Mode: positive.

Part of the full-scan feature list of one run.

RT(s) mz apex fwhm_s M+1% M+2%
464 133.063 3.4e3 19 - -
465 735.585 3.3e3 14 - -
466 166.106 4.7e3 5 - -
466 719.577 3.4e3 28 - -
467 628.523 3.7e3 2 - -
467 471.332 3.9e3 58 - -
468 210.127 6.8e3 3 - -
468 560.410 3.1e3 17 - -
468 552.401 1.1e4 3 27 -
468 709.494 4.7e3 42 - -
468 584.474 3.0e3 3 - -
468 574.383 6.5e3 4 32 -
468 167.987 4.2e3 21 - -
469 331.261 2.0e4 3 20 -
469 375.226 1.0e4 3 24 -
469 400.304 4.7e3 55 - -
469 460.271 3.9e3 9 - -
469 247.167 3.4e3 3 - -
469 665.466 7.6e3 19 - -
469 387.180 4.3e3 3 28 37
469 339.289 1.9e4 3 20 -
469 357.300 1.0e4 3 - -
469 379.281 9.9e3 3 - -
469 265.253 8.4e3 2 23 -
469 540.445 3.5e3 4 26 -
469 91.008 3.1e3 23 - -
470 536.373 1.6e4 3 - -
470 494.317 8.3e3 37 - -
470 558.353 6.4e3 4 - -
470 445.334 4.4e3 38 - -
470 735.569 3.0e3 2 - -
470 762.590 1.6e4 8 - -
470 836.613 4.1e3 8 - -
471 578.418 7.7e3 5 23 -
471 425.211 5.4e3 5 - -
471 345.208 4.4e3 3 - -
471 351.227 1.2e4 3 18 -
471 289.250 6.5e3 3 23 -
471 345.212 5.1e3 3 - -
471 305.154 3.2e3 4 - -
471 165.989 9.8e3 105 - -
472 720.574 3.7e3 5 - -
472 282.277 3.6e3 9 - -
472 220.023 3.4e3 35 - -
472 762.601 1.5e4 4 - -
472 99.512 1.1e4 23 - -
472 371.099 8.0e3 3 33 22
472 559.130 1.4e4 3 47 33
472 355.068 6.5e3 3 34 -
472 667.516 3.6e3 3 - -
473 280.095 4.7e3 21 - -
473 814.687 3.4e3 26 - -
473 515.359 3.1e3 20 - -
473 248.059 3.1e3 2 - -
473 91.504 1.4e4 25 - -
473 836.619 3.7e3 3 - -
473 667.526 3.7e3 9 - -
473 100.956 6.8e3 24 - -
473 100.510 5.2e3 23 - -
473 230.138 3.1e3 6 - -
474 98.961 1.6e4 25 - -
474 868.544 6.0e3 33 29 -
474 337.103 4.3e3 11 - -
474 371.261 3.3e3 11 - -
474 472.362 7.4e3 20 - -
474 825.480 4.9e3 31 60 -
475 261.130 6.9e3 29 - -
475 111.019 4.3e3 10 - -
475 69.994 4.2e3 22 - -
475 145.954 3.8e3 25 - -
475 909.530 3.3e3 5 - -
475 163.097 4.3e3 156 - -
476 384.306 3.7e3 13 - -
476 723.506 3.5e3 6 - -
476 305.159 3.4e3 10 - -
476 184.985 1.5e4 24 7 -
476 143.958 9.4e3 24 - -
476 140.996 1.3e4 31 - -
476 328.320 8.7e3 3 - -
476 128.950 3.4e3 46 - -
476 865.512 3.3e3 4 - -
477 653.315 9.5e3 3 28 -
477 166.101 5.7e3 10 - -
477 867.541 1.3e4 34 - -
477 665.464 8.0e3 36 - -
477 229.139 7.9e3 30 - -
477 247.163 4.0e3 3 - -
477 824.555 6.4e3 13 - -
477 604.438 3.2e3 7 - -
478 217.104 8.6e3 23 - -
478 428.335 8.4e3 20 27 -
478 669.424 6.2e3 4 - -
478 247.167 3.8e3 4 - -
478 865.525 3.4e3 16 - -
478 667.546 6.9e3 4 - -
478 186.981 5.7e3 24 - -
478 236.070 5.6e3 2 - -
478 280.098 4.4e3 3 - -
478 473.299 4.2e3 4 - -
478 882.493 3.6e3 33 - -
479 538.331 1.9e4 5 23 -
479 494.590 5.7e3 3 - -
479 111.091 4.5e3 4 - -
479 322.345 3.9e3 4 - -
479 536.407 5.8e3 4 - -
479 362.238 3.0e3 2 - -
480 194.153 1.8e4 157 - -
480 284.296 2.1e4 2 - -
480 332.333 1.7e4 1 - -
480 310.312 8.2e3 2 - -
480 241.883 7.7e3 1 - -
480 132.056 3.2e3 3 - -
481 377.241 1.6e4 3 21 -
481 389.198 1.3e4 3 20 30
481 796.593 4.8e3 18 - -
481 561.411 4.2e3 13 - -
481 387.198 3.5e3 3 - -
481 562.417 3.1e3 4 - -
481 520.375 2.3e4 4 25 6
481 762.590 1.7e4 11 - -
481 734.568 1.5e4 48 - -
481 542.357 8.5e3 4 27 -
481 229.142 8.4e3 2 - -
481 518.353 5.8e3 6 33 -
481 735.583 4.5e3 28 - -
481 836.613 4.1e3 5 - -
481 731.603 3.7e3 9 - -
481 321.314 3.1e3 6 - -
481 718.573 4.6e3 26 - -
481 497.380 3.6e3 3 - -
482 422.302 6.5e3 5 26 -
482 236.073 5.3e3 3 - -
482 138.102 5.0e3 23 - -
482 360.323 3.4e3 6 - -
483 560.407 7.4e3 11 - -
483 627.532 5.7e3 10 - -
483 460.274 3.9e3 13 - -
483 362.241 3.0e3 4 - -
483 445.340 3.8e3 2 - -
483 230.141 3.5e3 1 - -
484 731.598 3.5e3 17 - -
484 248.055 3.1e3 3 - -
485 337.270 3.6e3 7 - -
485 104.107 4.6e3 11 - -
485 111.020 4.0e3 6 - -
485 372.292 1.5e4 6 22 9
485 667.513 4.2e3 2 - -
485 670.421 4.0e3 17 - -
486 769.579 1.2e4 3 - -
486 538.342 1.1e4 18 19 -
486 393.215 5.0e3 3 - -
486 740.529 4.3e3 7 - -
486 218.151 3.6e3 5 - -
486 730.579 3.2e3 6 - -
486 445.333 4.1e3 5 - -
487 158.154 4.2e3 83 - -
488 546.393 3.5e3 8 - -
488 339.286 9.8e3 5 - -
488 450.291 8.9e3 46 - -
488 893.556 6.0e3 29 - -
488 349.183 4.1e3 68 - -
488 798.539 1.7e4 20 26 -
488 339.182 1.4e4 4 16 35
488 878.578 5.7e3 6 33 21
488 553.311 3.1e3 9 - -
489 625.391 2.2e4 12 29 -
489 413.266 1.9e4 13 24 -
489 752.530 1.7e4 4 - -
489 835.660 1.6e4 6 - -
489 876.566 1.6e4 4 39 -
489 666.480 1.5e4 4 - -
489 808.867 1.4e4 2 - -
489 816.581 1.3e4 3 34 -
489 830.564 1.3e4 3 23 -
489 740.553 1.2e4 3 - -
489 790.559 1.2e4 3 37 -
489 836.613 1.0e4 5 - -
489 824.549 8.8e3 7 - -
489 793.550 8.6e3 4 - -
489 802.534 8.0e3 3 - -
489 818.596 7.6e3 3 29 28
489 378.209 6.8e3 3 24 -
489 783.069 6.3e3 2 - -
489 495.244 6.1e3 3 24 -
489 247.244 6.0e3 3 - -
489 327.225 5.8e3 4 - -
489 854.559 4.8e3 4 32 -
489 764.541 4.4e3 3 - -
489 774.535 4.4e3 3 - -
489 362.237 3.7e3 23 - -
489 780.832 3.6e3 2 - -
489 822.526 3.5e3 7 - -
489 485.318 3.3e3 3 - -
489 668.494 3.2e3 3 - -
489 814.561 3.0e3 2 - -
489 380.208 1.7e4 4 22 38
489 742.553 1.6e4 3 41 -
489 681.576 1.4e4 3 42 10
489 301.075 9.5e3 10 - -
489 848.541 8.9e3 7 38 -
489 753.599 7.7e3 3 - -
489 792.581 7.1e3 3 - -
489 247.241 5.9e3 3 - -
489 266.254 5.3e3 4 - -
489 473.264 5.1e3 7 26 -
489 283.261 5.0e3 4 - -
489 858.592 5.0e3 3 - -
489 577.520 4.3e3 9 - -
489 749.510 3.8e3 3 - -
489 465.239 3.3e3 3 - -
489 722.504 3.1e3 3 - -
489 797.622 3.1e3 4 - -
489 651.564 8.1e3 3 42 13
489 359.243 6.3e3 4 30 -
489 337.103 4.6e3 25 - -
490 220.023 4.6e3 10 - -
491 709.492 3.3e3 2 - -
491 719.625 4.7e3 4 61 28
491 365.300 8.4e3 3 20 -
491 218.151 3.6e3 3 - -
492 774.607 3.5e3 13 - -
492 762.589 1.3e4 12 - -
492 421.231 3.3e3 25 - -
492 414.268 3.1e3 4 - -
493 354.284 7.5e3 57 - -
493 383.203 1.1e4 26 - -
493 351.288 6.8e3 3 - -
493 796.596 3.4e3 3 - -
493 494.564 9.4e3 3 37 -
493 778.544 4.1e3 9 - -
493 578.416 3.1e3 16 - -
494 496.377 6.3e3 3 - -
494 199.036 4.9e3 3 - -
494 503.370 3.2e3 3 - -
494 229.139 8.9e3 12 - -
494 218.148 3.3e3 4 - -
495 359.239 7.1e3 58 - -
495 445.339 3.7e3 2 - -
496 472.362 6.3e3 26 - -
496 230.141 3.3e3 6 - -
496 560.413 3.6e3 11 - -
496 568.559 3.3e3 5 42 -
497 384.311 3.1e3 7 - -
497 431.313 7.5e3 3 25 -
497 706.589 7.0e3 12 - -
497 428.335 7.2e3 24 - -
497 336.326 5.8e3 3 24 -
497 610.576 4.4e3 3 44 -
497 399.250 3.7e3 29 - -
498 445.336 4.2e3 20 - -
498 463.375 3.3e3 3 30 -
498 247.163 4.8e3 3 - -
498 189.113 4.3e3 131 - -
499 516.387 4.3e3 14 - -
500 118.122 8.8e3 13 - -
500 768.580 6.0e3 10 - -
501 372.292 1.3e4 4 23 9
502 164.118 3.0e3 12 - -
502 341.304 1.1e4 3 24 -
502 357.137 7.7e3 79 - -
502 312.091 5.3e3 4 24 -
503 685.433 1.2e4 14 43 -
503 633.146 4.3e3 3 60 -
504 218.151 3.7e3 11 - -
504 785.577 3.3e3 5 - -
504 236.070 6.5e3 7 17 -
505 220.023 5.3e3 13 - -
505 459.341 4.6e3 3 - -
506 708.506 2.1e4 15 44 10
506 419.350 1.5e4 2 28 -
506 522.595 1.2e4 4 38 -
506 459.346 5.4e3 3 - -
506 820.604 3.9e3 3 38 -
506 561.412 3.1e3 3 - -
507 663.452 2.0e4 12 - -
507 781.549 7.4e3 6 - -
507 230.138 3.5e3 3 - -
507 776.583 6.2e3 3 - -
507 812.609 3.4e3 14 - -
508 732.558 1.6e4 3 36 -
508 737.517 4.8e3 4 45 -
508 807.565 3.1e3 9 - -
509 693.489 8.8e3 4 39 10
509 688.536 1.9e4 4 39 -
510 644.508 2.2e4 4 35 7
510 649.464 1.6e4 4 34 9
510 332.333 1.7e4 3 - -
510 284.296 1.7e4 2 - -
510 209.200 1.5e4 2 - -
510 280.096 8.6e3 28 - -
510 316.930 8.5e3 2 - -
510 312.326 7.3e3 1 - -
510 167.992 5.2e3 4 - -
511 236.070 6.8e3 16 - -
511 427.304 6.8e3 96 - -
511 149.082 5.3e3 51 - -
511 600.482 2.2e4 4 36 6
511 556.456 1.9e4 4 33 7
511 185.114 6.7e3 120 - -
511 247.167 5.3e3 21 - -
511 628.513 4.1e3 4 50 -
511 229.142 1.0e4 8 - -
511 540.460 8.0e3 4 38 -
511 512.431 7.3e3 4 31 -
511 584.484 7.1e3 3 38 -
512 473.359 1.3e4 4 27 -
512 165.112 4.5e3 44 - -
512 230.141 3.7e3 6 - -
513 136.021 6.3e3 72 - -
513 166.105 7.7e3 44 - -
513 190.107 3.4e3 76 - -
514 217.104 1.0e4 42 - -
515 261.130 9.7e3 35 - -
515 177.113 3.1e3 59 - -
515 149.023 1.5e4 4 - -
515 429.239 8.6e3 3 25 -
515 121.028 3.7e3 4 - -
515 167.034 3.6e3 5 - -
515 235.043 3.0e3 8 - -
516 118.122 8.6e3 7 - -
516 220.023 5.6e3 4 - -
516 164.117 3.4e3 35 - -
517 734.566 3.9e3 10 - -
517 162.102 4.6e3 108 - -
518 359.236 6.0e3 3 - -
518 220.026 6.1e3 3 - -
519 550.627 7.7e3 5 41 10
519 236.073 5.8e3 4 - -
519 234.040 2.1e4 147 - -
519 425.214 1.2e4 40 21 -
519 804.549 1.6e4 15 40 -
519 261.130 1.1e4 45 - -
519 494.318 5.3e3 13 - -
520 832.569 5.1e3 4 - -
520 459.301 9.0e3 3 30 -
520 481.284 5.3e3 3 24 -
520 403.241 4.6e3 4 27 -
520 504.357 4.2e3 4 40 -
520 403.236 4.0e3 5 31 -
520 427.298 3.2e3 3 - -
522 229.139 8.7e3 3 - -
522 359.241 6.2e3 20 - -
522 533.389 4.2e3 13 - -
522 248.055 4.4e3 56 - -
523 229.142 9.0e3 5 - -
525 248.059 4.1e3 3 - -
525 321.314 4.7e3 4 27 -
528 220.023 5.6e3 3 - -
528 463.377 1.4e4 3 28 5
528 485.359 8.6e3 3 32 8
529 229.139 8.2e3 17 - -
529 450.293 3.0e3 9 - -
530 312.325 1.3e4 4 20 -
531 441.297 7.8e3 8 29 -
531 220.023 5.6e3 2 - -
531 236.070 4.1e3 7 - -
532 419.316 4.1e3 7 27 -
532 463.378 1.2e4 3 - -
532 485.357 7.6e3 3 - -
532 560.504 3.4e3 7 43 -
533 520.508 5.2e3 8 39 -
533 165.113 4.3e3 42 - -
537 532.378 6.2e3 3 - -
537 236.073 3.7e3 4 - -
540 312.327 7.8e3 2 - -
540 167.992 6.4e3 1 - -
540 310.311 5.7e3 2 - -
541 166.105 8.2e3 48 - -
541 220.026 5.9e3 4 - -
541 236.070 3.9e3 4 - -
542 229.142 7.6e3 5 - -
542 455.316 3.1e3 6 - -
543 248.059 3.3e3 4 - -
544 783.568 3.2e3 14 - -
544 149.931 1.9e4 63 - -
548 359.244 4.0e3 5 - -
548 220.026 5.0e3 2 - -
549 359.237 3.9e3 17 - -
551 270.279 3.3e3 6 - -
551 217.107 9.2e3 4 - -
553 147.931 2.1e4 64 - -
554 532.389 5.1e3 6 - -
554 236.073 3.6e3 1 - -
555 758.565 4.3e3 27 50 -
555 188.957 3.5e3 62 - -
555 808.583 3.3e3 5 - -
556 780.544 3.0e3 13 - -
557 229.139 7.2e3 20 - -
557 248.055 3.1e3 5 - -
559 220.026 5.1e3 4 - -
562 248.059 3.6e3 3 - -
564 190.957 3.3e3 61 - -
565 220.023 4.8e3 9 - -
565 405.256 8.5e3 2 - -
566 261.130 8.7e3 6 - -
566 220.026 5.0e3 3 - -
567 429.372 1.8e4 3 31 -
567 166.108 7.0e3 3 - -
568 229.142 8.0e3 9 - -
570 140.999 7.9e3 1 - -
